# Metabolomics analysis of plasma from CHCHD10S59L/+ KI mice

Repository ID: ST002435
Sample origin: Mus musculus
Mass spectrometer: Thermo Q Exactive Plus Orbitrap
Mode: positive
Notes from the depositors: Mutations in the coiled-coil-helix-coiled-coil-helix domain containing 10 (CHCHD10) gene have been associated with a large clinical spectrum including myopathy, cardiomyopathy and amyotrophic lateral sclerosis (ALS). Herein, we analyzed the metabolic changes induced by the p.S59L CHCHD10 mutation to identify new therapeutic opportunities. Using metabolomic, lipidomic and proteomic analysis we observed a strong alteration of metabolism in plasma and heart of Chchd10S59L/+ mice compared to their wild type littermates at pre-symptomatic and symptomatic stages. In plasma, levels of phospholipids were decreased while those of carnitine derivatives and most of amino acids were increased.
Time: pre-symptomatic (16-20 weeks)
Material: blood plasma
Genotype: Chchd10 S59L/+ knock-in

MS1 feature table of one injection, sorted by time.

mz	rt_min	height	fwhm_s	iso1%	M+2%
803.557	9.05	6.5e5	4	47	14
344.219	9.05	5.0e5	3	17	-
648.389	9.06	3.9e5	4	39	-
607.417	9.06	2.8e5	5	-	-
616.360	9.08	3.5e5	5	33	-
157.097	9.08	2.9e5	4	-	-
632.334	9.08	6.8e5	4	-	-
606.378	9.10	1.5e6	5	35	-
86.061	9.12	7.7e5	24	-	-
622.373	9.13	7.8e5	5	-	-
622.409	9.13	6.2e5	4	-	-
594.413	9.14	5.4e5	5	33	9
190.082	9.15	3.5e5	3	-	-
552.403	9.17	3.1e5	4	-	-
580.398	9.18	8.7e5	4	38	8
636.425	9.18	3.7e5	4	41	-
634.373	9.18	3.7e5	4	34	-
703.541	9.18	3.7e5	4	41	-
295.130	9.20	9.1e5	4	16	-
592.399	9.21	6.6e5	5	32	-
594.450	9.21	4.4e5	3	35	-
290.160	9.21	4.0e5	4	16	-
646.409	9.21	3.5e5	5	-	-
112.076	9.22	5.8e5	24	-	-
72.082	9.23	1.1e6	33	-	-
148.133	9.23	7.9e5	5	-	-
694.431	9.23	6.2e5	5	-	-
602.344	9.23	3.9e5	4	30	-
606.450	9.24	7.2e5	3	32	-
550.388	9.24	7.9e5	4	33	7
636.389	9.24	9.3e5	6	38	-
680.416	9.24	5.6e5	5	36	10
618.318	9.25	7.8e5	5	32	10
634.314	9.25	3.0e5	3	36	-
508.377	9.25	4.3e5	3	-	-
144.102	9.27	2.0e6	4	8	-
538.388	9.27	7.2e5	3	31	-
102.092	9.28	3.7e5	2	-	-
132.139	9.28	2.8e5	5	-	-
581.438	9.29	6.5e5	3	-	-
175.072	9.30	3.2e5	3	-	-
148.061	9.30	2.0e6	3	6	-
130.050	9.30	5.3e5	4	-	-
84.045	9.30	3.9e5	5	-	-
638.404	9.30	3.0e5	5	38	-
580.435	9.31	1.7e6	3	-	-
344.230	9.31	9.9e5	3	15	5
112.896	9.32	3.0e5	1	-	-
434.302	9.33	4.0e5	3	24	-
166.087	9.33	8.7e5	9	12	-
624.425	9.33	2.8e5	3	-	-
168.066	9.34	1.4e6	6	11	-
566.347	9.35	3.5e5	7	-	-
566.383	9.35	1.3e6	5	32	6
506.361	9.35	2.9e5	3	-	-
582.297	9.35	2.7e5	3	39	-
114.092	9.36	5.1e5	20	-	-
184.073	9.37	1.7e6	5	6	-
125.000	9.37	2.9e5	5	-	-
546.354	9.37	1.9e6	3	28	5
76.040	9.37	5.2e5	3	-	-
632.394	9.37	4.8e5	4	35	12
578.419	9.38	7.8e5	3	34	9
566.418	9.39	3.1e5	3	34	-
608.393	9.39	1.2e6	3	38	8
666.399	9.39	1.1e6	5	36	-
652.419	9.40	3.4e5	8	-	-
304.143	9.40	9.5e5	7	6	-
618.378	9.41	1.1e6	5	33	8
304.644	9.41	3.7e5	6	-	-
152.071	9.42	5.5e5	5	10	-
560.313	9.42	1.0e6	4	-	-
652.383	9.43	1.3e6	5	35	-
542.325	9.43	5.7e5	3	37	-
61.041	9.43	5.6e5	22	-	-
561.316	9.44	3.2e5	3	-	-
761.510	9.44	2.7e5	3	49	12
247.129	9.45	2.7e5	3	-	-
74.097	9.47	9.2e5	35	-	-
131.090	9.47	5.4e5	11	-	-
58.066	9.47	4.1e5	1	-	-
85.029	9.47	1.4e6	2	7	-
480.346	9.47	1.4e6	3	29	5
86.061	9.47	5.9e5	2	-	-
720.446	9.47	5.6e5	3	-	-
124.087	9.47	3.4e5	36	-	-
510.356	9.48	1.8e6	3	28	7
206.127	9.48	1.5e6	4	15	-
114.055	9.48	2.7e5	90	-	-
61.041	9.48	6.2e5	2	-	-
58.066	9.48	5.8e5	1	-	-
721.450	9.48	2.8e5	3	-	-
85.029	9.49	2.0e6	3	-	-
88.076	9.49	1.6e6	84	-	-
290.629	9.49	1.0e6	11	-	-
144.102	9.49	8.5e5	4	7	-
112.076	9.49	6.7e5	14	-	-
596.394	9.49	6.4e5	3	40	13
308.092	9.49	3.2e5	2	-	-
145.050	9.49	1.3e6	3	-	-
144.066	9.49	1.2e6	29	-	-
72.082	9.49	6.3e5	2	-	-
59.074	9.49	3.4e5	2	-	-
316.187	9.49	2.8e5	4	20	-
122.097	9.50	1.9e6	80	-	-
87.056	9.51	5.0e5	5	-	-
359.143	9.51	4.5e5	11	-	-
114.092	9.53	6.4e5	21	8	-
203.114	9.53	5.2e5	5	-	-
74.061	9.53	4.9e5	5	-	-
572.371	9.53	2.9e5	4	32	-
430.127	9.53	1.8e6	3	21	35
542.323	9.53	1.5e6	3	27	-
88.076	9.53	1.5e6	4	-	-
74.097	9.53	7.8e5	4	-	-
61.041	9.53	5.6e5	1	-	-
588.344	9.54	3.7e5	3	43	-
72.082	9.55	6.5e5	6	-	-
508.341	9.55	3.2e5	4	25	-
104.108	9.56	1.5e6	4	-	-
61.041	9.56	5.7e5	1	-	-
576.344	9.56	3.9e5	3	-	-
606.297	9.56	5.5e5	3	33	-
60.045	9.56	3.8e5	9	-	-
694.431	9.57	2.7e5	5	-	-
185.077	9.57	3.0e5	3	-	-
125.000	9.58	7.0e5	4	-	-
231.062	9.58	1.2e6	2	11	-
83.061	9.59	1.5e6	42	-	-
114.067	9.59	6.1e5	3	-	-
478.330	9.59	5.0e5	3	35	-
151.116	9.59	4.7e5	7	-	-
566.456	9.59	4.2e5	2	33	-
88.076	9.59	1.4e6	1	-	-
98.985	9.59	5.9e5	10	-	-
86.061	9.59	5.4e5	4	-	-
217.130	9.59	3.4e5	3	-	-
699.411	9.60	3.2e5	2	38	-
561.402	9.60	3.0e5	2	-	-
156.102	9.60	2.8e5	4	-	-
570.356	9.61	3.9e5	2	40	-
624.389	9.62	6.1e5	9	-	-
70.066	9.62	3.5e5	4	-	-
170.033	9.62	2.1e6	5	-	-
133.074	9.62	1.7e6	4	-	-
610.409	9.62	8.9e5	3	43	-
154.059	9.62	8.0e5	3	-	-
733.478	9.62	4.3e5	3	37	-
104.107	9.63	1.4e6	2	-	-
548.373	9.63	8.1e5	3	37	-
136.048	9.63	4.9e5	3	-	-
536.373	9.63	6.9e5	5	-	-
114.067	9.64	1.8e6	4	5	-
675.411	9.64	1.2e6	2	41	18
61.041	9.64	6.2e5	5	-	-
74.061	9.64	5.1e5	23	-	-
83.061	9.64	1.7e6	13	-	-
582.297	9.65	9.2e5	4	35	-
506.361	9.65	8.1e5	3	-	-
566.323	9.65	4.6e5	3	-	-
139.988	9.65	3.2e5	3	-	-
537.376	9.65	2.8e5	5	-	-
623.290	9.66	6.7e5	3	-	-
170.118	9.66	5.8e5	3	-	-
303.884	9.66	5.1e5	2	-	-
687.195	9.66	4.9e5	1	-	-
186.957	9.66	4.6e5	2	-	-
210.160	9.66	4.2e5	2	-	-
128.951	9.66	3.6e5	3	-	-
689.190	9.66	3.2e5	2	-	-
613.260	9.66	3.1e5	3	-	-
113.071	9.66	3.1e5	2	-	-
152.022	9.66	3.1e5	4	-	-
125.071	9.66	3.0e5	1	-	-
196.145	9.66	2.8e5	2	-	-
169.978	9.66	2.8e5	1	-	-
111.056	9.66	2.7e5	2	-	-
862.576	9.66	3.9e5	3	112	-
600.891	9.66	3.3e5	3	90	-
666.427	9.66	3.2e5	3	-	-
524.686	9.66	5.0e5	4	-	-
524.049	9.66	4.2e5	3	31	-
112.076	9.67	5.2e5	2	-	-
550.827	9.67	4.8e5	2	34	-
495.328	9.67	4.7e5	5	-	-
535.858	9.67	1.2e6	3	50	-
507.366	9.67	3.8e5	1	35	-
565.443	9.67	2.7e5	3	-	-
797.039	9.68	8.7e5	3	91	-
223.989	9.68	6.9e5	3	-	-
528.382	9.68	2.8e5	4	-	-
184.986	9.68	3.1e5	3	-	-
535.357	9.69	2.1e6	2	30	-
494.325	9.69	1.5e6	6	-	-
592.347	9.69	1.1e6	3	47	22
564.439	9.69	6.3e5	3	-	-
546.847	9.69	3.3e5	2	-	-
303.193	9.69	3.1e5	3	-	-
568.362	9.69	1.6e6	3	27	6
169.046	9.69	6.0e5	10	-	-
141.066	9.70	1.2e6	7	-	-
796.031	9.70	3.7e5	2	103	-
504.337	9.70	2.8e5	2	-	-
534.347	9.70	7.8e5	3	81	-
58.066	9.70	2.8e5	2	-	-
110.009	9.71	8.2e5	11	14	-
482.325	9.71	6.5e5	3	-	-
128.020	9.71	8.2e5	8	-	-
590.331	9.72	8.4e5	4	48	-
795.022	9.72	4.0e5	3	68	-
533.341	9.72	1.2e6	3	72	-
112.076	9.72	5.2e5	5	-	-
794.017	9.72	4.4e5	3	104	-
86.061	9.73	6.8e5	6	-	-
61.041	9.73	5.5e5	5	-	-
130.050	9.73	9.1e5	1	-	-
124.087	9.73	3.3e5	9	-	-
192.062	9.74	7.9e5	7	-	-
504.346	9.74	3.3e5	2	-	-
60.045	9.74	3.8e5	13	-	-
70.066	9.75	3.6e5	8	-	-
538.424	9.76	1.7e6	3	31	6
552.331	9.76	2.7e5	4	-	-
86.061	9.77	5.5e5	4	-	-
548.312	9.77	1.4e6	3	32	10
215.052	9.78	1.1e6	5	-	-
532.338	9.78	9.6e5	2	-	-
61.041	9.78	5.5e5	2	-	-
337.097	9.79	3.5e5	3	22	-
185.033	9.79	1.9e6	3	6	8
169.059	9.79	1.8e6	3	7	-
101.072	9.79	1.5e6	3	-	-
74.097	9.79	7.1e5	16	-	-
151.048	9.79	3.8e5	3	-	-
152.032	9.79	3.0e5	4	-	-
315.115	9.80	1.9e6	3	18	15
148.074	9.80	3.6e5	4	-	-
346.058	9.80	3.0e5	4	-	-
428.713	9.80	2.8e5	2	62	-
598.319	9.81	2.7e5	3	34	-
688.380	9.81	6.7e5	3	47	20
187.144	9.81	3.2e5	4	-	-
171.077	9.82	1.1e6	5	11	-
790.994	9.82	7.7e5	2	89	-
344.693	9.82	4.8e5	2	61	-
531.325	9.82	1.7e6	3	76	-
230.096	9.82	2.9e5	3	-	-
778.994	9.83	7.7e5	2	87	-
468.310	9.83	5.8e5	4	-	-
502.330	9.83	5.4e5	4	-	-
520.654	9.83	3.7e5	3	34	-
508.341	9.83	1.7e6	4	-	-
519.827	9.83	9.0e5	3	23	-
588.316	9.83	5.5e5	3	46	17
570.342	9.83	5.0e5	3	41	-
132.102	9.84	1.5e6	20	-	-
583.381	9.84	4.1e5	3	-	-
158.081	9.84	1.5e6	11	10	-
144.066	9.84	1.3e6	8	-	-
114.092	9.84	6.9e5	18	-	-
766.994	9.84	6.8e5	3	101	-
509.345	9.84	5.2e5	5	-	-
143.082	9.84	4.5e5	6	-	-
215.085	9.84	3.1e5	16	-	-
332.694	9.84	2.7e5	4	51	-
582.378	9.85	1.1e6	3	-	-
60.045	9.86	3.8e5	5	-	-
420.287	9.86	3.7e5	4	-	-
534.797	9.86	3.3e5	3	-	-
58.065	9.86	2.8e5	3	-	-
144.066	9.87	1.5e6	5	-	-
496.627	9.87	7.9e5	3	33	-
172.133	9.87	3.7e5	13	-	-
158.081	9.87	1.6e6	4	-	-
125.000	9.87	1.2e6	4	-	-
522.797	9.87	1.1e6	3	24	-
223.989	9.87	8.5e5	3	-	-
585.228	9.87	7.4e5	2	-	-
184.986	9.87	6.1e5	1	-	-
181.989	9.87	4.5e5	2	-	-
186.957	9.87	4.5e5	2	-	-
596.260	9.87	4.4e5	2	-	-
139.988	9.87	4.3e5	2	-	-
149.024	9.87	4.1e5	262	-	-
169.978	9.87	3.7e5	3	-	-
113.964	9.87	3.1e5	1	-	-
512.335	9.87	2.9e5	3	-	-
478.330	9.88	1.9e6	3	26	-
758.572	9.88	1.3e6	1	-	-
282.280	9.88	4.8e5	2	-	-
141.984	9.88	3.7e5	1	-	-
217.108	9.88	2.9e5	14	-	-
770.967	9.88	2.8e5	3	-	-
496.047	9.88	1.1e6	2	-	-
533.787	9.88	3.2e5	2	-	-
98.985	9.88	8.1e5	5	-	-
508.325	9.88	7.5e5	4	52	-
500.351	9.88	5.8e5	4	-	-
524.300	9.88	3.5e5	1	-	-
595.258	9.89	1.2e6	3	-	-
523.298	9.89	5.7e5	3	-	-
496.639	9.89	9.1e5	2	29	-
83.061	9.90	1.8e6	17	-	-
160.097	9.90	1.4e6	7	-	-
754.993	9.90	1.4e6	3	115	-
564.316	9.90	1.0e6	5	41	-
736.478	9.90	3.0e5	2	-	-
574.318	9.90	3.1e5	2	-	-
223.989	9.91	6.6e5	1	-	-
170.118	9.91	5.9e5	1	-	-
204.124	9.92	7.0e5	1	-	-
200.092	9.92	5.3e5	3	-	-
70.066	9.92	4.5e5	5	-	-
113.071	9.92	3.9e5	2	-	-
160.133	9.92	3.8e5	2	-	-
303.884	9.92	3.7e5	4	-	-
568.326	9.92	7.9e5	4	-	-
102.092	9.92	6.1e5	13	-	-
279.171	9.93	1.5e6	3	15	-
532.281	9.93	4.6e5	4	29	-
668.415	9.93	3.4e5	3	41	-
497.160	9.93	3.0e5	4	-	-
516.307	9.94	4.1e5	4	29	-
74.061	9.95	4.3e5	1	-	-
654.400	9.95	2.8e5	4	32	-
70.066	9.96	4.0e5	10	-	-
262.165	9.97	1.6e6	3	13	-
296.259	9.97	3.0e5	1	29	-
175.108	9.99	3.3e5	4	-	-
152.071	9.99	2.9e5	6	-	-
141.066	10.00	5.7e5	4	7	-
316.224	10.01	8.3e5	3	15	-
72.082	10.01	7.9e5	14	-	-
547.387	10.01	3.4e5	3	33	-
189.124	10.01	5.5e5	12	10	-
74.097	10.03	9.1e5	11	-	-
553.334	10.03	3.7e5	5	-	-
291.131	10.04	3.2e5	7	-	-
552.331	10.04	1.2e6	5	-	-
61.041	10.05	5.2e5	7	-	-
291.125	10.05	5.1e5	10	-	-
540.367	10.06	1.1e6	3	29	6
708.447	10.07	4.8e5	3	46	12
88.076	10.08	1.7e6	14	-	-
534.320	10.08	1.6e6	6	28	-
144.066	10.08	1.2e6	21	-	-
325.188	10.08	3.2e5	3	15	-
127.051	10.09	1.7e6	3	-	-
692.416	10.09	4.5e5	3	-	-
162.058	10.09	3.7e5	1	-	-
86.061	10.11	7.1e5	28	-	-
195.123	10.11	3.7e5	14	-	-
163.110	10.11	8.8e5	4	-	-
61.041	10.11	6.5e5	3	-	-
175.108	10.11	5.7e5	5	-	-
582.320	10.11	2.7e5	3	27	-
102.092	10.12	1.3e6	6	-	-
103.040	10.12	5.7e5	4	-	-
120.102	10.12	4.7e5	48	-	-
59.074	10.12	4.5e5	1	-	-
558.320	10.12	4.4e5	4	-	-
88.076	10.12	1.5e6	6	-	-
61.041	10.12	7.3e5	5	-	-
124.087	10.12	3.9e5	25	-	-
236.939	10.12	3.5e5	8	-	-
304.125	10.13	4.8e5	5	-	-
122.097	10.14	2.2e6	479	-	-
58.066	10.14	2.0e6	3	-	-
360.147	10.14	3.6e5	4	-	-
291.627	10.14	2.8e5	3	-	-
118.051	10.15	6.6e5	1	-	-
112.076	10.15	7.3e5	30	-	-
539.355	10.15	4.1e5	8	-	-
136.112	10.15	4.1e5	68	-	-
359.143	10.16	1.3e6	10	-	-
319.223	10.16	4.3e5	3	-	-
280.196	10.16	3.7e5	3	-	-
132.102	10.16	1.6e6	25	-	-
176.140	10.16	4.1e5	5	-	-
73.029	10.16	2.7e5	4	-	-
538.352	10.16	1.4e6	8	-	-
139.052	10.16	3.6e5	3	-	-
123.100	10.16	2.8e5	113	-	-
114.092	10.17	5.5e5	12	-	-
484.368	10.17	4.0e5	3	-	-
140.068	10.18	1.8e6	4	-	-
255.134	10.18	1.1e6	3	-	-
59.074	10.18	8.7e5	5	-	-
102.055	10.18	4.2e5	7	-	-
315.229	10.18	5.6e5	3	-	-
348.071	10.18	5.1e5	4	-	-
317.255	10.18	4.5e5	3	-	-
297.179	10.18	3.1e5	3	-	-
273.122	10.19	5.6e5	3	-	-
140.059	10.19	4.1e5	5	-	-
184.072	10.20	3.5e5	5	-	-
83.061	10.20	1.8e6	4	-	-
118.053	10.20	1.3e6	3	-	-
560.336	10.22	3.5e5	4	36	-
303.135	10.22	3.4e5	3	33	-
